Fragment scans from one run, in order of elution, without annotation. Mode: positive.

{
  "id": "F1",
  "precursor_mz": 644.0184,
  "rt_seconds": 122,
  "mz": [130.9606, 136.0812, 173.0790, 221.1210, 264.1510, 294.8185, 350.7815, 417.9910, 448.1835, 472.2343, 550.6963, 554.2418, 605.2459, 644.0123],
  "intensity": [0.44, 0.34, 0.41, 0.32, 0.09, 0.25, 0.18, 0.40, 0.44, 0.31, 0.18, 0.19, 0.75, 1.00]
}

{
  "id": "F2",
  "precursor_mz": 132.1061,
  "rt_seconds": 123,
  "mz": [86.0998, 86.9496, 113.9673, 114.9718, 115.0349, 132.1033],
  "intensity": [0.25, 0.01, 0.18, 0.05, 0.05, 1.00]
}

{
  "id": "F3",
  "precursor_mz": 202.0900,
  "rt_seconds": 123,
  "mz": [125.0963, 161.0944, 186.0916, 202.0883],
  "intensity": [0.15, 0.03, 0.14, 1.00]
}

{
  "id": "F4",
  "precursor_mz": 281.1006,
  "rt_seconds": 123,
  "mz": [91.0559, 100.0278, 100.1140, 133.0838, 136.0760, 146.0275, 163.0558, 183.9193, 216.0301, 234.1411, 239.1481, 240.0464, 260.9584],
  "intensity": [0.34, 0.16, 0.27, 0.15, 0.19, 1.00, 0.21, 0.18, 0.22, 0.19, 0.23, 0.15, 0.25]
}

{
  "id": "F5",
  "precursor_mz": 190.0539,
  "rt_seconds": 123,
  "mz": [84.9547, 135.1111, 140.0319, 144.0468, 153.0883, 162.0554],
  "intensity": [0.62, 0.46, 0.95, 1.00, 0.82, 0.26]
}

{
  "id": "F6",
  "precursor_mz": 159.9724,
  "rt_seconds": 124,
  "mz": [114.1275, 116.0732, 131.9731, 148.9822, 159.9712],
  "intensity": [1.00, 0.06, 0.34, 0.20, 0.23]
}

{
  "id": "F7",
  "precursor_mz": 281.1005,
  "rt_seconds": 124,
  "mz": [91.0582, 100.0194, 133.0912, 136.0742, 146.0262, 147.0318, 187.1511, 201.1261, 247.1767, 263.1607, 265.1643, 281.1011],
  "intensity": [0.18, 0.20, 0.15, 0.45, 0.77, 0.30, 0.11, 0.18, 0.19, 0.13, 0.14, 1.00]
}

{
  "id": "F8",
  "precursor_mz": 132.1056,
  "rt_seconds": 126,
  "mz": [86.0968, 116.0724, 132.1052],
  "intensity": [0.46, 0.09, 1.00]
}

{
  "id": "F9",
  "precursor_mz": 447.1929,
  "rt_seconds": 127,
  "mz": [162.0761, 163.0829, 164.0860, 175.9957, 200.0806, 221.1335, 247.1085, 279.1521, 291.1228, 302.1544, 348.0033, 358.0157, 376.1622, 391.1479],
  "intensity": [1.00, 0.21, 0.18, 0.17, 0.16, 0.25, 0.56, 0.17, 0.19, 0.22, 0.17, 0.23, 0.16, 0.18]
}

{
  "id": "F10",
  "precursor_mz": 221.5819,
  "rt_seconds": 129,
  "mz": [84.0444, 102.0538, 130.0483, 148.0517, 165.0924, 171.1330, 176.0593, 178.0600, 203.1025],
  "intensity": [0.21, 0.07, 0.16, 1.00, 0.06, 0.16, 0.38, 0.08, 0.10]
}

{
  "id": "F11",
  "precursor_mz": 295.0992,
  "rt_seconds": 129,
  "mz": [123.1169, 134.0389, 149.9882, 172.9842, 176.0571, 195.1196, 202.1156, 217.1066, 259.1404, 261.1627, 266.9999, 268.0977, 293.1902, 295.0992],
  "intensity": [0.20, 0.31, 0.14, 0.11, 0.67, 0.13, 0.13, 0.23, 0.15, 0.24, 0.06, 0.20, 0.16, 1.00]
}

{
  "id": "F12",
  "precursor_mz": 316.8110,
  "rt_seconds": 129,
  "mz": [110.0658, 115.0445, 123.1174, 140.0682, 160.0393, 162.0354, 176.0947, 187.0849, 204.1043, 221.1230, 222.1342, 246.1189, 263.1484, 315.1866],
  "intensity": [0.33, 0.27, 0.30, 0.34, 0.37, 0.33, 0.32, 0.31, 0.38, 0.26, 0.36, 0.34, 1.00, 0.31]
}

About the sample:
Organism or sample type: Homo sapiens
Acquired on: maXis
Study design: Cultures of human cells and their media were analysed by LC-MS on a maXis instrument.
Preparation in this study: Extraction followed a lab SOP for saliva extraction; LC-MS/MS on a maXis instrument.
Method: maXis
Material: cell culture
Dataset: Human cell cultures
